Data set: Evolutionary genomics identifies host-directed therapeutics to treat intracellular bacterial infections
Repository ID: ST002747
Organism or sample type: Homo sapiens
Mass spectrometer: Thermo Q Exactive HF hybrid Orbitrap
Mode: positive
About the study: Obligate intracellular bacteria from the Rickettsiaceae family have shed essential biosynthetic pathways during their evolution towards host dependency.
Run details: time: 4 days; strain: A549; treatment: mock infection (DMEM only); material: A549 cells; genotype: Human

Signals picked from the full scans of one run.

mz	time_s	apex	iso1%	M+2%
288.8910	74	5.2e5	-	-
224.1492	74	4.9e5	-	-
362.1738	74	4.7e5	-	-
207.1224	74	4.6e5	-	-
348.2013	74	4.5e5	-	-
205.0169	74	4.4e5	-	-
252.1440	74	4.2e5	-	-
113.0167	74	4.2e5	-	-
505.7485	74	4.1e5	-	-
157.9737	74	3.9e5	-	-
366.7978	74	3.2e5	-	-
409.8200	74	3.2e5	-	-
543.3397	74	2.7e5	-	-
190.1435	74	2.7e5	-	-
300.9201	74	2.6e5	-	-
225.0147	74	2.5e5	-	-
196.0167	74	2.4e5	-	-
449.8135	74	2.4e5	-	-
343.9235	74	2.4e5	-	-
309.8948	74	2.3e5	-	-
158.1174	75	1.1e6	-	-
298.2221	75	7.9e5	-	-
447.2821	75	5.5e5	-	-
298.1857	75	4.8e5	-	-
99.0440	75	2.5e5	-	-
268.1752	75	1.5e6	-	-
185.9831	75	5.8e5	-	-
224.9881	75	3.6e5	-	-
416.2486	75	3.2e5	-	-
278.1594	75	3.2e5	-	-
243.1224	75	2.4e5	-	-
169.0858	76	7.4e5	-	-
204.1230	76	5.4e5	-	-
142.0862	76	4.5e5	-	-
131.5334	76	4.0e5	-	-
275.9815	76	3.2e5	-	-
187.9807	76	2.8e5	-	-
334.2220	76	2.6e5	-	-
178.1073	76	2.4e5	-	-
270.1909	76	2.5e6	13	-
104.0706	76	1.8e6	-	-
264.8919	76	9.4e5	-	-
253.1644	76	6.5e5	-	-
151.0753	76	4.6e5	-	-
410.8217	76	3.6e5	-	-
108.5175	76	3.0e5	-	-
220.1540	76	2.9e5	-	-
463.1704	76	2.6e5	-	-
357.9304	77	9.2e5	-	-
203.1642	77	6.2e5	-	-
469.2955	77	5.5e5	70	-
179.1102	77	4.0e5	-	-
201.1486	77	2.5e5	-	-
235.1537	77	2.5e5	-	-
355.9325	77	2.4e5	-	-
80.0495	77	1.9e6	-	-
253.0269	77	1.5e6	-	-
212.0003	77	1.3e6	-	-
216.1594	77	6.0e5	-	-
215.9791	77	5.3e5	-	-
449.1550	77	4.5e5	-	-
207.1590	77	3.4e5	-	-
111.9844	77	2.9e5	-	-
185.0809	77	2.8e5	-	-
168.0106	77	2.6e5	-	-
460.2745	77	2.3e5	-	-
289.1577	77	5.0e5	-	-
372.2739	77	5.0e5	-	-
170.9849	77	4.7e5	-	-
256.0629	77	4.2e5	-	-
408.2927	77	4.0e5	-	-
166.0862	77	2.9e5	-	-
331.0018	77	2.3e5	-	-
176.0916	78	1.8e6	-	-
110.5218	78	1.7e6	-	-
398.9029	78	8.0e5	-	-
386.8736	78	6.4e5	-	-
491.3087	78	5.5e5	75	-
382.2433	78	5.0e5	-	-
394.9069	78	4.0e5	-	-
220.0823	78	2.9e5	-	-
245.1361	78	2.6e5	-	-
400.8987	78	2.4e5	-	-
396.9024	78	2.8e6	-	-
240.1803	78	7.7e5	-	-
157.0833	78	7.3e5	-	-
316.1865	78	6.8e5	-	-
339.1362	78	6.7e5	-	-
144.1018	78	6.2e5	-	-
289.2482	78	6.1e5	-	-
314.2169	78	4.2e5	-	-
185.1535	78	4.1e5	-	-
266.1725	78	4.1e5	-	-
188.1644	78	3.8e5	-	-
235.0260	78	3.7e5	-	-
248.1491	78	3.7e5	-	-
110.5184	78	3.2e5	-	-
61.0466	78	2.9e5	-	-
245.1746	78	2.8e5	-	-
312.0889	78	2.7e5	-	-
227.1639	78	2.6e5	-	-
127.0753	78	2.4e5	-	-
144.9753	78	2.3e5	-	-
81.0698	78	2.3e5	-	-
423.8634	78	2.3e5	-	-
181.1586	78	2.2e5	-	-
464.8899	79	2.9e6	12	19
179.1277	79	1.6e6	-	-
317.1890	79	1.2e6	30	-
156.9858	79	1.1e6	-	-
295.9947	79	9.2e5	-	-
254.9681	79	9.1e5	-	-
454.8611	79	8.3e5	-	-
534.8777	79	7.6e5	-	-
196.1546	79	7.4e5	-	-
248.9770	79	6.5e5	-	-
268.9829	79	5.0e5	-	-
277.9331	79	5.0e5	-	-
249.9753	79	4.4e5	-	-
456.8595	79	4.2e5	-	-
462.8944	79	3.9e5	43	-
530.8822	79	3.5e5	-	-
491.8503	79	3.5e5	-	-
136.0215	79	3.4e5	-	-
202.1225	79	3.4e5	-	-
209.1534	79	3.3e5	-	-
270.9831	79	3.2e5	-	-
290.0036	79	2.9e5	-	-
373.8866	79	2.6e5	-	-
214.0774	79	4.2e5	-	-
387.2671	79	3.8e5	-	-
77.0389	79	2.4e5	-	-
187.1327	79	1.4e6	-	-
513.3216	79	5.5e5	65	-
166.0497	79	4.7e5	-	-
200.1279	79	4.5e5	-	-
397.9050	79	3.6e5	-	-
426.2694	79	3.5e5	-	-
306.1908	79	2.7e5	-	-
303.1733	80	1.5e6	-	-
231.1589	80	6.5e5	-	-
307.1318	80	3.1e5	-	-
388.8716	80	2.8e5	-	-
473.8113	80	2.5e5	-	-
320.8842	80	4.4e5	-	-
227.1751	81	1.9e6	-	-
162.0759	81	1.4e6	-	-
318.8862	81	8.7e5	-	-
74.0600	81	8.5e5	-	-
255.0423	81	4.9e5	-	-
212.1643	81	2.3e6	-	-
172.0967	81	2.0e6	-	-
267.1799	81	1.1e6	-	-
284.2064	81	9.9e5	-	-
213.1481	81	5.9e5	-	-
360.2125	81	4.4e5	-	-
206.1019	81	3.4e5	-	-
90.0549	81	1.2e6	-	-
234.1334	81	7.8e5	-	-
317.1890	81	7.8e5	-	-
276.1440	81	6.0e5	-	-
514.3225	81	4.8e5	-	-
275.1420	81	4.6e5	-	-
221.1382	81	2.5e5	-	-
198.1488	82	2.2e6	-	-
129.1022	82	2.0e6	-	-
216.1593	82	2.0e6	-	-
245.1382	82	1.7e6	-	-
280.1753	82	1.5e6	-	-
323.1058	82	1.5e6	-	-
620.3639	82	1.4e6	-	-
226.1647	82	1.3e6	-	-
238.1647	82	1.3e6	-	-
142.1226	82	1.3e6	-	-
135.1167	82	1.3e6	-	-
270.0421	82	1.3e6	-	-
153.1273	82	1.2e6	-	-
227.1275	82	1.2e6	-	-
247.1109	82	1.1e6	-	-
202.1437	82	1.1e6	-	-
296.1701	82	9.5e5	-	-
185.1171	82	9.3e5	-	-
184.1330	82	9.3e5	-	-
436.2540	82	8.9e5	-	-
226.1284	82	7.6e5	-	-
97.0648	82	7.4e5	-	-
167.1065	82	7.2e5	-	-
235.1174	82	6.9e5	-	-
95.0855	82	6.5e5	-	-
107.0855	82	6.4e5	-	-
252.1439	82	6.1e5	-	-
153.0909	82	5.7e5	-	-
115.0753	82	5.7e5	-	-
101.0597	82	5.4e5	-	-
142.0862	82	5.4e5	-	-
262.1646	82	4.9e5	-	-
93.0698	82	4.9e5	-	-
111.0804	82	4.8e5	-	-
231.1218	82	4.6e5	-	-
306.1546	82	4.4e5	-	-
